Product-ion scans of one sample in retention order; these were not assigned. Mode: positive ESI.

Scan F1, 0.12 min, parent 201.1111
moz=101.112, abundance=0.048; moz=111.102, abundance=0.297; moz=129.062, abundance=0.965; moz=147.103, abundance=0.070; moz=155.034, abundance=0.044; moz=157.078, abundance=0.036; moz=169.020, abundance=0.195; moz=173.035, abundance=0.058; moz=183.110, abundance=1.000.

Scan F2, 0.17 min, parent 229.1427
moz=111.117, abundance=0.073; moz=129.101, abundance=0.362; moz=147.093, abundance=0.450; moz=193.155, abundance=0.126; moz=197.148, abundance=0.044; moz=211.160, abundance=1.000.

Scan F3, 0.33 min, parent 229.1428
moz=111.078, abundance=0.073; moz=129.101, abundance=0.416; moz=141.108, abundance=0.047; moz=147.089, abundance=0.429; moz=193.088, abundance=0.126; moz=197.057, abundance=0.037; moz=211.151, abundance=1.000.

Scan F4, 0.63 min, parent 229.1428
moz=111.128, abundance=0.062; moz=129.104, abundance=0.365; moz=141.143, abundance=0.038; moz=147.125, abundance=0.416; moz=193.155, abundance=0.112; moz=197.040, abundance=0.036; moz=211.165, abundance=1.000.

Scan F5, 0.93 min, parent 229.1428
moz=111.106, abundance=0.060; moz=129.102, abundance=0.364; moz=141.135, abundance=0.047; moz=147.098, abundance=0.433; moz=193.157, abundance=0.109; moz=197.031, abundance=0.033; moz=211.160, abundance=1.000.

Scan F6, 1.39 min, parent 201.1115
moz=111.092, abundance=0.303; moz=129.065, abundance=0.976; moz=147.043, abundance=0.064; moz=154.993, abundance=0.034; moz=169.000, abundance=0.176; moz=183.071, abundance=1.000.

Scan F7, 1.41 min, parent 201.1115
moz=101.113, abundance=0.042; moz=111.088, abundance=0.272; moz=129.069, abundance=0.988; moz=147.110, abundance=0.060; moz=155.001, abundance=0.033; moz=169.033, abundance=0.179; moz=173.047, abundance=0.037; moz=183.110, abundance=1.000.

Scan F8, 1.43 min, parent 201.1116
moz=101.061, abundance=0.047; moz=111.083, abundance=0.304; moz=129.053, abundance=1.000; moz=147.076, abundance=0.070; moz=154.997, abundance=0.055; moz=168.987, abundance=0.166; moz=173.082, abundance=0.039; moz=183.073, abundance=0.985.

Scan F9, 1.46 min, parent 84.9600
moz=55.102, abundance=0.064; moz=57.043, abundance=1.000; moz=58.988, abundance=0.041; moz=67.115, abundance=0.603.

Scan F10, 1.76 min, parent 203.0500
moz=80.990, abundance=0.167; moz=83.013, abundance=0.203; moz=113.136, abundance=0.044; moz=121.064, abundance=0.034; moz=143.097, abundance=1.000; moz=157.068, abundance=0.040; moz=185.103, abundance=0.204.

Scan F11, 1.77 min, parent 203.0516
moz=81.033, abundance=0.158; moz=83.032, abundance=0.285; moz=113.060, abundance=0.043; moz=143.054, abundance=1.000; moz=185.082, abundance=0.042; moz=189.087, abundance=0.045.

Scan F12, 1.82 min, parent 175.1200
moz=60.032, abundance=0.635; moz=70.076, abundance=0.102; moz=112.100, abundance=0.087; moz=114.110, abundance=0.054; moz=115.142, abundance=0.038; moz=116.079, abundance=0.660; moz=130.104, abundance=0.492; moz=157.070, abundance=0.631; moz=158.070, abundance=1.000.

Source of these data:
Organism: Homo sapiens
Instrument: LTQ Orbitrap Velos (Thermo Scientific)
Preparation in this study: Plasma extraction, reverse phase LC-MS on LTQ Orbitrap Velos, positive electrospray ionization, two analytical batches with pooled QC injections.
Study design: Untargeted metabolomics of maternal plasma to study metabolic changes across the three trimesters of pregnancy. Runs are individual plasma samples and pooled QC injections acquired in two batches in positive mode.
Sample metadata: material: maternal plasma
Project: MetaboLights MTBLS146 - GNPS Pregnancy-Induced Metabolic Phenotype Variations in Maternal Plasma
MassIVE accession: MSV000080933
